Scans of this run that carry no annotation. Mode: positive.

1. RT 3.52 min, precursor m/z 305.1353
# s (> 50 %)
253.0803,265.1049,269.2177,303.2174
# m (10–50 %)
95.0525,99.0501,139.1151,151.0761,161.1376,163.1124,164.0265,179.0815,179.1032,192.1127,201.0526,217.1165,234.9801,244.1329,245.0731,246.1305,249.1578,257.1115,265.0622,269.2471,281.0941,283.1049,285.1555,285.1870,287.1489,288.1155,303.0934

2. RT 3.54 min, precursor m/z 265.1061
# s (> 50 %)
265.1060
# m (10–50 %)
125.0573,173.0541,185.1095,215.0246,223.0919,243.0905,247.1284,261.0922
# w (≤ 10 %)
198.9410,224.1504,247.1690

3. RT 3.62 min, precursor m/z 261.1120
# s (> 50 %)
151.1076,215.1330,227.1198,235.0512,243.1418,259.1035
# m (10–50 %)
193.0878

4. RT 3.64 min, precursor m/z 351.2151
# s (> 50 %)
349.2012
# m (10–50 %)
101.0624,105.0323,135.0886,160.9054,167.0639,168.0726,168.1398,179.1107,180.8593,181.1223,193.1302,207.1039,211.1106,240.1850,245.0614,245.1208,245.1692,246.1154,258.1865,261.2431,267.1388,283.0500,289.2335,300.1804,303.2028,304.1640,327.0927,331.1942,333.2107,333.2666,335.0869,335.1958,336.2394,349.1646,349.2516

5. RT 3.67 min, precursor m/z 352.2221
# s (> 50 %)
352.2213
# m (10–50 %)
156.0776,306.2172
# w (≤ 10 %)
95.0487,95.0668,110.0503,142.0931,149.0438,153.0944,156.0509,167.1057,181.1312,193.1503,199.1144,211.1243,222.0550,233.1471,238.1017,253.1702,261.0809,261.1744,265.1372,273.0947,278.1047,281.1725,287.0596,289.1903,303.1809,307.1921,319.1620,333.1989,334.2074,335.2100,335.2316,350.1681,350.2068

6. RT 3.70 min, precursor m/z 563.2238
# s (> 50 %)
337.1074
# m (10–50 %)
249.1084,338.1032
# w (≤ 10 %)
157.1039,167.0772,183.1249,249.0565,250.1191,251.1204,337.1584,340.2154,356.2093,365.1422

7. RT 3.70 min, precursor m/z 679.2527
# s (> 50 %)
337.1078,365.1389
# m (10–50 %)
366.1419
# w (≤ 10 %)
177.1164,245.1600,337.0585,338.1165,365.1914,367.1447

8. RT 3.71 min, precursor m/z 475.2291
# s (> 50 %)
249.1143,267.1425
# m (10–50 %)
161.0593,167.1230,169.1250,175.1573,201.0119,225.0422,233.0821,234.0666,237.1359,249.0582,250.1068,257.1057,261.0967,263.0381,263.1279,265.1555,266.1412,279.1678,280.9809,285.1009,293.2186,337.0853,337.1354,341.0721,351.1754,394.2091,403.2069,434.2317,441.2536,443.2620,457.2057,459.0928,473.1556,473.2516

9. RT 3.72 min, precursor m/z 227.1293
# s (> 50 %)
227.1313
# m (10–50 %)
95.0560,105.0201,105.0374,125.0935,140.1213,149.0608,150.0572,153.0967,164.0692,169.1208,171.1072,191.1405,209.1174,209.1567,211.0580,211.0943,222.9959
# w (≤ 10 %)
181.0443,181.1193

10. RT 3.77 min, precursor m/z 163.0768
# s (> 50 %)
105.0288,105.0422

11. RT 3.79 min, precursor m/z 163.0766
# s (> 50 %)
105.0064,105.0361,116.0080

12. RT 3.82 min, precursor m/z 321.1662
# s (> 50 %)
321.1682
# m (10–50 %)
174.0904,197.0300,203.0553,203.1650,204.0711,237.1644,247.1355,303.2404,319.1508
# w (≤ 10 %)
121.1026,149.0635,167.0231,171.0559,178.9850,179.1813,193.0536,193.2300,209.0800,212.9017,217.0953,229.1043,237.1069,251.1623,261.0972,269.1383,269.1871,271.1719,276.2052,279.9064,288.1674,304.1441,304.2032,305.2004,319.1152,319.1937

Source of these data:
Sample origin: Homo sapiens
Mass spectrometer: maXis
Sample: method: reverse phase C18, positive ESI, maXis II; extract: 80% methanol; treatment: decomposition of donor body outdoors; clinical group: deceased; material: skin swab
Study: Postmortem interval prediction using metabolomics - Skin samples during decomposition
